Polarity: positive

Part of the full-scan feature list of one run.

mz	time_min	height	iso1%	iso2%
112.416	15.14	6.1e0	-	-
111.279	15.15	1.2e1	-	-
598.644	15.15	1.2e1	-	-
291.619	15.15	9.1e0	-	-
101.011	15.15	4.0e1	-	-
522.505	15.15	2.7e1	-	-
594.593	15.15	2.6e1	-	-
552.548	15.15	2.5e1	-	-
154.977	15.15	1.5e1	-	-
510.513	15.15	1.5e1	-	-
138.979	15.16	3.4e1	-	-
241.890	15.16	3.0e1	-	-
113.966	15.16	2.0e1	-	-
715.213	15.16	1.6e1	-	-
112.968	15.16	1.3e1	-	-
105.957	15.16	7.1e0	-	-
256.920	15.17	2.3e1	-	-
137.971	15.17	1.7e1	-	-
672.630	15.17	1.3e1	-	-
103.955	15.18	2.1e1	-	-
706.698	15.18	7.1e0	-	-
337.280	15.19	2.1e1	-	-
449.265	15.19	2.0e1	-	-
543.210	15.19	2.0e1	-	-
632.611	15.19	1.8e1	-	-
539.201	15.19	1.7e1	-	-
560.521	15.19	1.3e1	-	-
284.918	15.20	4.8e1	-	-
314.910	15.20	1.9e1	-	-
592.582	15.20	1.9e1	-	-
485.294	15.20	1.8e1	-	-
618.589	15.20	1.6e1	-	-
634.649	15.20	1.5e1	-	-
651.642	15.20	9.2e0	-	-
536.522	15.20	2.5e1	-	-
621.624	15.20	1.1e1	-	-
530.479	15.20	9.1e0	-	-
472.841	15.20	8.9e0	-	-
111.699	15.20	8.1e0	-	-
500.514	15.20	7.1e0	-	-
101.510	15.21	3.9e1	-	-
138.982	15.22	3.3e1	-	-
562.534	15.22	2.4e1	-	-
124.967	15.22	1.4e1	-	-
128.956	15.22	1.1e1	-	-
548.520	15.23	2.7e1	-	-
520.495	15.23	1.7e1	-	-
469.469	15.23	9.1e0	-	-
110.020	15.24	4.4e1	-	-
109.519	15.24	1.3e1	-	-
285.915	15.24	1.2e1	-	-
564.560	15.25	3.2e1	-	-
622.630	15.25	2.5e1	-	-
113.970	15.25	2.5e1	-	-
715.189	15.25	1.3e1	-	-
927.244	15.25	1.2e1	-	-
165.993	15.26	4.9e1	-	-
541.216	15.26	3.3e1	-	-
113.518	15.26	1.5e1	-	-
145.959	15.26	4.7e1	-	-
453.792	15.26	3.7e1	-	-
610.632	15.26	1.9e1	-	-
178.993	15.26	1.7e1	-	-
539.531	15.26	1.7e1	-	-
395.199	15.26	1.0e1	-	-
187.987	15.26	8.1e0	-	-
632.629	15.27	1.8e1	-	-
101.969	15.27	1.4e1	-	-
102.089	15.27	1.0e1	-	-
244.890	15.28	2.6e1	-	-
510.507	15.29	2.9e1	-	-
146.982	15.29	2.8e1	-	-
494.812	15.29	2.5e1	-	-
286.916	15.29	2.5e1	-	-
525.510	15.29	1.8e1	-	-
560.517	15.29	1.6e1	-	-
471.257	15.29	1.0e1	-	-
561.142	15.29	9.1e0	-	-
633.616	15.29	7.5e0	-	-
247.876	15.29	7.1e0	-	-
136.023	15.29	7.1e0	-	-
138.981	15.30	3.1e1	-	-
606.609	15.30	3.0e1	-	-
540.545	15.30	2.9e1	-	-
616.591	15.30	1.6e1	-	-
102.509	15.30	1.4e1	-	-
586.536	15.30	1.1e1	-	-
518.465	15.30	1.0e1	-	-
559.136	15.31	2.4e1	-	-
636.649	15.31	2.1e1	-	-
393.211	15.31	1.9e1	-	-
662.673	15.31	1.2e1	-	-
284.912	15.31	5.1e1	-	-
505.249	15.31	2.6e1	-	-
596.283	15.31	1.1e1	-	-
142.996	15.32	2.9e1	-	-
542.550	15.32	1.5e1	-	-
651.661	15.32	1.3e1	-	-
170.101	15.32	8.1e0	-	-
142.992	15.33	3.4e1	-	-
449.281	15.33	1.5e1	-	-
566.570	15.34	3.1e1	-	-
552.546	15.34	2.9e1	-	-
103.960	15.34	2.3e1	-	-
608.630	15.34	1.9e1	-	-
582.580	15.34	1.4e1	-	-
605.589	15.34	1.3e1	-	-
629.600	15.34	1.0e1	-	-
536.533	15.35	3.2e1	-	-
576.572	15.35	2.7e1	-	-
256.921	15.35	2.0e1	-	-
508.487	15.35	1.8e1	-	-
302.908	15.35	1.6e1	-	-
124.968	15.35	1.3e1	-	-
112.970	15.35	1.1e1	-	-
558.495	15.35	9.5e0	-	-
187.998	15.35	8.1e0	-	-
526.537	15.36	2.2e1	-	-
616.581	15.36	1.7e1	-	-
167.986	15.36	1.5e1	-	-
656.624	15.36	1.1e1	-	-
591.547	15.36	9.9e0	-	-
606.595	15.37	1.9e1	-	-
466.436	15.37	1.1e1	-	-
518.480	15.37	1.1e1	-	-
338.351	15.37	3.5e1	-	-
551.528	15.37	1.1e1	-	-
245.885	15.38	5.0e1	-	-
496.475	15.38	2.3e1	-	-
137.967	15.38	1.4e1	-	-
465.261	15.38	9.2e0	-	-
336.335	15.38	6.1e0	-	-
552.560	15.39	3.2e1	-	-
624.659	15.39	1.6e1	-	-
556.597	15.39	1.4e1	-	-
688.676	15.39	1.2e1	-	-
109.521	15.39	9.1e0	-	-
201.979	15.39	7.1e0	-	-
111.960	15.39	7.0e0	-	-
493.464	15.39	6.7e0	-	-
317.286	15.40	2.6e1	-	-
548.513	15.40	2.5e1	-	-
610.640	15.40	2.0e1	-	-
506.472	15.40	1.7e1	-	-
542.557	15.40	1.4e1	-	-
111.624	15.40	7.0e0	-	-
592.586	15.41	2.7e1	-	-
565.568	15.41	2.1e1	-	-
541.212	15.41	2.0e1	-	-
113.519	15.41	1.7e1	-	-
603.574	15.41	1.4e1	-	-
156.996	15.42	2.2e1	-	-
510.509	15.42	2.5e1	-	-
482.478	15.42	1.3e1	-	-
110.517	15.42	8.1e0	-	-
153.964	15.42	7.1e0	-	-
137.971	15.43	1.8e1	-	-
715.212	15.43	1.7e1	-	-
369.291	15.43	1.5e1	-	-
136.021	15.43	1.0e1	-	-
109.517	15.43	7.1e0	-	-
588.554	15.44	2.8e1	-	-
622.634	15.44	2.6e1	-	-
590.575	15.44	2.5e1	-	-
534.496	15.44	2.3e1	-	-
618.588	15.44	2.0e1	-	-
676.674	15.44	1.7e1	-	-
598.507	15.44	1.3e1	-	-
668.652	15.44	1.2e1	-	-
402.837	15.44	1.1e1	-	-
564.550	15.45	4.2e1	-	-
497.488	15.45	1.6e1	-	-
105.960	15.45	6.1e0	-	-
507.268	15.46	4.9e1	-	-
576.551	15.46	3.0e1	-	-
453.794	15.46	2.5e1	-	-
511.497	15.46	1.8e1	-	-
615.564	15.46	1.1e1	-	-
580.588	15.47	4.5e1	-	-
536.534	15.47	3.1e1	-	-
592.581	15.47	2.8e1	-	-
113.967	15.47	1.4e1	-	-
603.569	15.47	1.4e1	-	-
683.634	15.47	6.3e0	-	-
245.883	15.47	4.2e1	-	-
604.579	15.47	2.3e1	-	-
508.288	15.47	1.6e1	-	-
285.918	15.47	1.1e1	-	-
456.444	15.47	7.6e0	-	-
165.996	15.48	3.1e1	-	-
608.619	15.48	2.6e1	-	-
620.626	15.48	2.4e1	-	-
577.542	15.48	1.9e1	-	-
511.507	15.48	1.2e1	-	-
547.505	15.48	1.2e1	-	-
337.282	15.48	1.0e1	-	-
552.561	15.49	4.2e1	-	-
304.894	15.49	1.2e1	-	-
597.611	15.49	1.0e1	-	-
536.525	15.50	3.5e1	-	-
650.645	15.50	1.9e1	-	-
546.520	15.50	1.8e1	-	-
103.961	15.50	1.6e1	-	-
649.642	15.50	1.5e1	-	-
182.192	15.50	1.4e1	-	-
246.887	15.50	1.1e1	-	-
691.698	15.50	1.1e1	-	-
712.659	15.50	8.1e0	-	-
223.993	15.51	5.0e1	-	-
622.638	15.51	2.9e1	-	-
637.627	15.51	2.0e1	-	-
624.651	15.51	1.8e1	62	-
117.960	15.51	1.1e1	-	-
138.980	15.52	3.4e1	-	-
592.574	15.52	3.1e1	-	-
526.531	15.52	2.7e1	-	-
593.582	15.52	2.3e1	-	-
630.611	15.52	2.2e1	-	-
616.582	15.52	1.8e1	-	-
137.968	15.52	1.6e1	-	-
659.635	15.52	1.5e1	-	-
157.087	15.52	1.1e1	-	-
598.524	15.52	1.1e1	-	-
100.073	15.52	8.2e0	-	-
510.504	15.53	2.5e1	-	-
286.909	15.53	2.1e1	-	-
499.509	15.53	1.0e1	-	-
284.919	15.53	4.9e1	-	-
245.888	15.53	4.0e1	-	-
546.498	15.53	1.8e1	-	-
101.964	15.53	8.1e0	-	-
112.974	15.53	6.9e0	-	-
562.548	15.54	4.1e1	-	-
566.558	15.54	3.6e1	-	-
554.569	15.54	3.4e1	-	-
565.547	15.54	2.4e1	-	-
690.665	15.54	1.5e1	-	-
594.280	15.54	1.3e1	-	-
110.970	15.54	1.0e1	-	-
413.265	15.54	9.1e0	-	-
183.957	15.54	8.3e0	-	-
522.512	15.55	3.1e1	-	-
674.674	15.55	1.4e1	-	-
113.964	15.55	1.1e1	-	-
574.550	15.56	2.9e1	-	-
102.094	15.56	1.5e1	-	-
593.280	15.57	3.5e1	-	-
524.514	15.57	2.8e1	-	-
577.561	15.57	1.3e1	-	-
497.491	15.57	1.2e1	-	-
622.619	15.58	2.9e1	-	-
453.791	15.58	2.2e1	-	-
520.481	15.58	1.9e1	-	-
514.538	15.58	1.3e1	-	-
639.171	15.58	9.5e0	-	-
186.984	15.58	4.8e1	-	-
339.346	15.58	4.0e1	-	-
103.956	15.58	1.6e1	-	-
101.509	15.59	3.0e1	-	-
101.010	15.59	2.4e1	-	-
614.559	15.59	2.3e1	-	-
552.550	15.60	4.1e1	-	-
588.557	15.60	3.4e1	-	-
636.638	15.60	2.8e1	-	-
579.590	15.60	1.9e1	-	-
596.613	15.61	2.5e1	-	-
617.588	15.61	1.3e1	-	-
117.964	15.61	1.3e1	-	-
569.594	15.61	1.3e1	-	-
284.917	15.62	3.8e1	-	-
590.572	15.62	3.5e1	-	-
575.543	15.62	1.1e1	-	-
527.536	15.62	1.1e1	-	-
478.439	15.62	8.3e0	-	-
578.572	15.63	4.5e1	-	-
302.906	15.63	2.0e1	-	-
102.125	15.63	1.6e1	-	-
635.648	15.63	1.5e1	-	-
170.095	15.63	1.1e1	-	-
167.994	15.63	1.1e1	-	-
576.560	15.64	3.8e1	-	-
284.913	15.64	3.7e1	24	46
662.674	15.64	1.9e1	-	-
672.644	15.64	1.9e1	-	-
635.633	15.64	1.8e1	-	-
649.657	15.64	1.6e1	-	-
702.695	15.64	1.3e1	-	-
645.634	15.64	1.0e1	-	-
659.643	15.64	9.1e0	-	-
506.470	15.64	1.4e1	-	-
518.481	15.64	1.4e1	-	-
716.191	15.64	1.4e1	-	-
429.413	15.64	1.1e1	-	-
548.525	15.65	2.9e1	-	-
498.502	15.65	1.8e1	-	-
530.478	15.65	1.0e1	-	-
147.947	15.65	9.1e0	-	-
512.526	15.66	2.1e1	-	-
611.640	15.66	1.9e1	-	-
927.254	15.66	1.8e1	-	-
531.469	15.66	1.5e1	-	-
514.530	15.66	1.2e1	-	-
634.640	15.67	2.7e1	-	-
301.139	15.67	7.1e0	-	-
102.130	15.68	2.3e1	-	-
650.663	15.68	2.2e1	-	-
621.610	15.68	2.1e1	-	-
112.090	15.68	9.9e0	-	-
594.604	15.69	3.9e1	-	-
582.606	15.69	2.7e1	-	-
591.564	15.69	2.4e1	-	-
565.558	15.69	2.4e1	-	-
577.543	15.69	2.1e1	-	-
663.462	15.69	1.0e1	-	-
443.346	15.69	9.1e0	-	-
112.114	15.69	8.1e0	-	-
618.601	15.69	2.9e1	-	-
541.566	15.69	2.0e1	-	-
114.015	15.69	1.4e1	-	-
186.987	15.70	3.7e1	-	-
589.557	15.70	2.1e1	-	-
564.547	15.71	4.6e1	-	-
538.539	15.71	4.0e1	-	-
582.587	15.71	3.6e1	-	-
273.266	15.71	1.0e1	-	-
465.286	15.71	8.7e0	-	-
662.662	15.72	3.3e1	-	-
604.589	15.72	3.0e1	-	-
660.668	15.72	1.8e1	-	-
692.701	15.72	1.4e1	-	-
688.687	15.72	1.3e1	-	-
145.959	15.73	3.3e1	-	-
638.677	15.73	2.4e1	-	-
365.276	15.73	2.3e1	-	-
575.548	15.73	1.6e1	-	-
101.964	15.73	1.1e1	-	-
841.528	15.74	4.1e1	-	-
608.609	15.74	3.6e1	47	-
560.528	15.74	2.6e1	-	-
605.577	15.74	1.9e1	-	-
101.512	15.74	1.8e1	-	-
186.981	15.75	3.6e1	-	-
539.544	15.75	2.1e1	-	-
786.514	15.75	2.0e1	-	-
110.019	15.75	1.9e1	-	-
170.097	15.75	1.2e1	-	-
677.669	15.75	1.1e1	-	-
636.657	15.75	3.3e1	-	-
579.582	15.75	2.3e1	-	-
570.605	15.75	2.0e1	-	-
496.479	15.75	1.7e1	-	-
137.966	15.75	1.3e1	-	-
556.595	15.75	1.3e1	-	-
534.502	15.76	2.7e1	-	-
927.232	15.76	1.7e1	-	-
100.958	15.76	1.2e1	-	-
485.357	15.76	9.1e0	-	-
564.553	15.77	4.2e1	-	-
606.608	15.77	4.1e1	-	-
618.594	15.77	3.5e1	-	-
510.511	15.77	2.8e1	-	-
574.530	15.77	2.6e1	-	-
650.657	15.78	2.9e1	-	-
632.629	15.78	2.7e1	-	-
601.530	15.78	1.8e1	-	-
567.581	15.78	1.8e1	-	-
696.634	15.78	9.4e0	-	-
170.101	15.78	7.1e0	-	-
354.202	15.79	5.0e1	-	-
536.526	15.79	4.2e1	-	-
588.550	15.79	3.1e1	-	-
656.618	15.79	2.1e1	-	-
105.957	15.79	1.0e1	-	-
548.523	15.80	3.5e1	-	-
480.455	15.80	1.6e1	-	-
149.023	15.80	1.1e1	-	-
519.468	15.80	1.1e1	-	-
137.970	15.80	1.0e1	-	-
604.583	15.80	4.2e1	-	-
593.601	15.80	2.7e1	-	-
560.522	15.80	2.6e1	-	-
101.507	15.80	2.2e1	-	-
607.606	15.80	1.7e1	-	-
533.493	15.80	1.5e1	-	-
136.025	15.80	1.4e1	-	-
557.583	15.80	9.1e0	-	-
576.555	15.81	4.5e1	-	-
616.591	15.81	2.8e1	-	-
646.621	15.81	2.3e1	-	-
492.460	15.81	7.6e0	-	-
638.657	15.82	2.4e1	-	-
574.538	15.82	2.3e1	-	-
555.566	15.82	1.8e1	-	-
674.677	15.82	1.7e1	-	-
600.556	15.82	1.7e1	-	-
568.590	15.83	3.5e1	-	-
138.981	15.83	1.6e1	-	-
679.705	15.83	1.4e1	-	-
149.027	15.83	1.1e1	-	-
567.567	15.84	2.5e1	-	-
